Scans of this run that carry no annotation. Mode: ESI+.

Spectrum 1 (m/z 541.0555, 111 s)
ms2 = {
    92.0494: 0.07,
    108.0443: 0.17,
    116.0277: 0.03,
    156.0113: 1.00,
    157.0149: 0.07,
    271.0314: 0.66,
    272.0339: 0.07
}

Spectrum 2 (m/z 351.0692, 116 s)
ms2 = {
    90.9767: 0.16,
    140.0685: 0.05,
    166.0861: 0.04,
    167.0946: 0.03,
    173.0946: 0.50,
    174.8118: 0.03,
    205.0845: 0.42,
    206.0877: 0.05,
    226.1070: 0.15,
    278.0475: 0.04,
    280.9941: 0.03,
    287.1072: 0.04,
    298.2654: 0.03,
    351.0692: 1.00
}

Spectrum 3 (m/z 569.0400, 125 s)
ms2 = {
    92.0492: 0.07,
    108.0444: 0.20,
    130.0167: 0.03,
    156.0113: 1.00,
    157.0150: 0.05,
    285.0203: 0.57,
    286.0233: 0.07
}

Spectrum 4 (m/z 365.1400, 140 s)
ms2 = {
    86.0602: 0.05,
    90.9768: 0.04,
    98.0600: 0.25,
    124.0750: 0.03,
    147.0440: 0.05,
    175.0389: 0.27,
    232.0953: 0.03,
    260.0920: 0.14,
    302.1010: 0.03,
    306.1341: 0.05,
    317.1789: 0.03,
    320.1126: 0.04,
    334.1280: 0.21,
    365.1356: 1.00
}

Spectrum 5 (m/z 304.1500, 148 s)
ms2 = {
    89.0236: 0.12,
    90.9765: 0.35,
    101.0596: 0.08,
    137.0600: 0.12,
    186.1123: 0.30,
    213.1143: 0.27,
    230.0812: 0.92,
    258.1123: 0.43,
    276.1230: 0.08,
    286.1422: 0.12,
    304.1544: 1.00
}

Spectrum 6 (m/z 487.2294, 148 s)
ms2 = {
    126.0914: 0.29,
    154.0862: 0.83,
    174.0759: 0.13,
    198.1125: 0.14,
    209.0438: 0.13,
    214.1074: 1.00,
    223.0603: 0.23,
    237.0759: 0.20,
    242.1018: 0.20,
    364.1021: 0.12,
    396.1281: 0.25,
    410.1441: 0.32,
    424.1606: 0.13,
    442.1689: 0.31
}

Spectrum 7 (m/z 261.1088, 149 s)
ms2 = {
    77.9923: 0.06,
    83.0492: 0.07,
    84.9598: 0.07,
    87.0440: 0.13,
    90.9767: 0.14,
    101.0599: 0.09,
    120.8770: 0.06,
    123.0807: 0.09,
    151.0753: 0.09,
    167.1216: 0.07,
    213.0909: 0.07,
    237.0448: 0.07,
    261.1089: 1.00
}

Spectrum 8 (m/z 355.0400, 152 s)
ms2 = {
    62.8908: 0.02,
    90.9772: 0.03,
    155.1061: 0.03,
    156.0768: 0.05,
    207.2459: 0.04,
    241.7951: 0.03,
    288.1172: 0.04,
    288.1486: 0.03,
    355.0450: 1.00
}

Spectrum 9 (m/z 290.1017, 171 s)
ms2 = {
    71.0858: 0.04,
    81.0702: 0.04,
    83.0492: 0.04,
    87.0440: 0.04,
    90.9766: 1.00,
    124.0864: 0.03,
    127.0759: 0.03,
    172.0969: 0.04,
    220.9349: 0.23,
    271.1661: 0.03,
    272.0919: 0.06,
    290.1021: 0.17
}

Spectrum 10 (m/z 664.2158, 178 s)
ms2 = {
    82.0835: 0.04,
    183.1671: 0.03,
    337.1033: 0.51,
    350.1001: 1.00,
    351.1026: 0.15
}

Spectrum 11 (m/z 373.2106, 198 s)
ms2 = {
    74.0967: 1.00,
    75.0998: 0.03,
    90.9765: 0.04,
    268.0686: 0.03,
    268.0964: 0.50,
    269.0996: 0.07,
    286.1075: 0.19,
    287.1108: 0.03,
    300.1222: 0.10
}

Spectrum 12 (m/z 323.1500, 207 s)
ms2 = {
    59.0496: 0.05,
    79.0066: 0.04,
    80.9481: 0.04,
    107.0853: 0.04,
    115.0752: 0.05,
    128.9534: 0.04,
    133.0169: 0.04,
    151.9756: 0.04,
    323.1458: 1.00
}

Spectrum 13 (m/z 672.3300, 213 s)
ms2 = {
    268.0963: 1.00,
    269.0997: 0.15,
    286.1067: 0.44,
    287.1099: 0.06,
    314.1378: 0.40,
    315.1411: 0.07
}

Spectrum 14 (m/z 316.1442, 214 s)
ms2 = {
    149.0597: 0.03,
    268.0964: 0.14,
    269.0997: 1.00,
    270.1022: 0.16,
    286.1064: 0.03,
    287.1100: 0.23,
    288.1126: 0.04
}

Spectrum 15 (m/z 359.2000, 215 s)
ms2 = {
    105.0334: 0.15,
    163.0753: 0.34,
    268.0964: 1.00,
    269.0998: 0.17,
    286.1068: 0.46,
    287.1108: 0.09,
    314.1376: 0.10
}

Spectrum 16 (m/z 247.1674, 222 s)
ms2 = {
    87.0442: 0.24,
    101.0598: 0.11,
    124.0870: 1.00,
    125.0903: 0.07,
    172.0970: 0.08,
    186.1126: 0.06,
    206.1395: 0.02
}

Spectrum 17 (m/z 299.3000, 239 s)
ms2 = {
    57.0705: 0.02,
    69.0703: 0.03,
    81.0701: 0.04,
    83.0858: 0.04,
    87.0443: 0.03,
    89.0597: 0.04,
    95.0858: 0.05,
    109.1011: 0.02,
    162.9977: 0.08,
    204.1486: 0.02,
    268.0969: 0.11,
    282.2787: 1.00,
    283.2828: 0.19,
    286.1077: 0.04
}

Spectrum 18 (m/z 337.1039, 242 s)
ms2 = {
    80.9477: 0.01,
    337.1037: 1.00
}

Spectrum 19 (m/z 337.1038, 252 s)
ms2 = {
    80.9477: 0.01,
    337.1036: 1.00
}

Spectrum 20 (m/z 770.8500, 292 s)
ms2 = {
    57.0403: 0.03,
    67.0205: 0.03,
    90.9767: 0.57,
    158.9641: 0.47,
    216.9235: 0.05,
    226.9513: 1.00,
    362.9278: 0.07,
    373.2343: 0.04,
    438.4041: 0.04,
    486.1673: 0.04
}

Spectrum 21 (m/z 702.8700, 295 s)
ms2 = {
    59.0496: 0.10,
    86.0965: 0.04,
    89.0603: 0.02,
    90.9767: 0.50,
    158.9642: 0.54,
    184.0731: 0.59,
    226.9515: 1.00,
    227.9542: 0.02,
    242.0563: 0.02,
    362.9274: 0.14,
    374.1361: 0.02,
    483.1873: 0.02
}

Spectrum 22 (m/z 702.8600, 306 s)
ms2 = {
    59.0495: 0.17,
    87.0441: 0.03,
    89.0597: 0.03,
    90.9766: 0.49,
    111.8965: 0.02,
    158.9638: 0.58,
    184.0736: 0.43,
    226.9515: 1.00,
    227.9545: 0.03,
    339.2906: 0.02,
    362.9252: 0.17,
    574.6972: 0.03,
    579.7670: 0.02,
    678.8698: 0.02
}

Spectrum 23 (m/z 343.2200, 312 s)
ms2 = {
    80.9481: 0.11,
    81.0699: 0.04,
    89.0597: 0.05,
    90.9767: 0.07,
    95.0853: 0.04,
    105.0335: 0.71,
    106.0370: 0.05,
    121.1012: 0.03,
    163.0755: 1.00,
    164.0786: 0.09,
    281.2461: 0.08,
    307.2617: 0.03,
    325.3107: 0.03,
    343.2224: 0.58
}

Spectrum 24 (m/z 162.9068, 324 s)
ms2 = {
    90.9766: 0.12,
    105.0335: 1.00,
    106.0369: 0.07,
    113.9635: 0.04,
    116.0709: 0.07,
    122.0717: 0.03,
    123.0113: 0.09,
    135.0029: 0.04
}

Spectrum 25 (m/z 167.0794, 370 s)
ms2 = {
    87.0440: 0.08,
    124.0869: 1.00,
    125.0708: 0.08,
    125.0819: 0.10,
    125.0896: 0.08,
    126.0660: 0.03,
    126.0772: 0.02,
    150.0663: 0.05,
    167.0799: 0.24
}

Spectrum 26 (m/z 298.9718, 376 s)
ms2 = {
    69.0819: 0.02,
    87.0439: 0.04,
    89.0595: 0.14,
    90.9766: 0.16,
    95.0852: 0.03,
    133.0858: 0.06,
    135.0026: 0.18,
    162.9978: 1.00,
    184.8886: 0.13,
    218.0035: 0.04,
    265.2156: 0.07,
    269.3368: 0.03,
    283.1761: 0.04
}

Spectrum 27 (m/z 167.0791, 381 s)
ms2 = {
    87.0441: 0.26,
    124.0869: 1.00,
    125.0724: 0.10,
    125.0821: 0.12,
    125.0905: 0.07,
    126.0663: 0.02,
    150.0661: 0.04,
    167.0797: 0.25
}

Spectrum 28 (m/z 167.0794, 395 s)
ms2 = {
    87.0441: 0.41,
    109.0760: 0.03,
    124.0870: 1.00,
    125.0712: 0.09,
    125.0822: 0.15,
    125.0906: 0.08,
    126.0664: 0.04,
    167.0795: 0.32
}

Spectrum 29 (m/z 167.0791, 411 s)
ms2 = {
    87.0441: 0.45,
    88.0476: 0.03,
    124.0869: 1.00,
    125.0708: 0.08,
    125.0821: 0.15,
    125.0904: 0.08,
    149.0820: 0.02,
    150.0665: 0.03,
    167.0796: 0.26
}

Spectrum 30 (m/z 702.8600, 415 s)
ms2 = {
    53.9196: 0.02,
    59.0496: 0.05,
    62.0926: 0.02,
    90.9766: 0.47,
    156.8550: 0.03,
    158.9642: 0.61,
    162.0240: 0.03,
    183.8963: 0.02,
    226.9516: 1.00,
    362.9279: 0.11
}

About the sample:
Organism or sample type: Homo sapiens
MS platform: Q Exactive
Extract: ethanol-water (9:1)
Run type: standard
Method: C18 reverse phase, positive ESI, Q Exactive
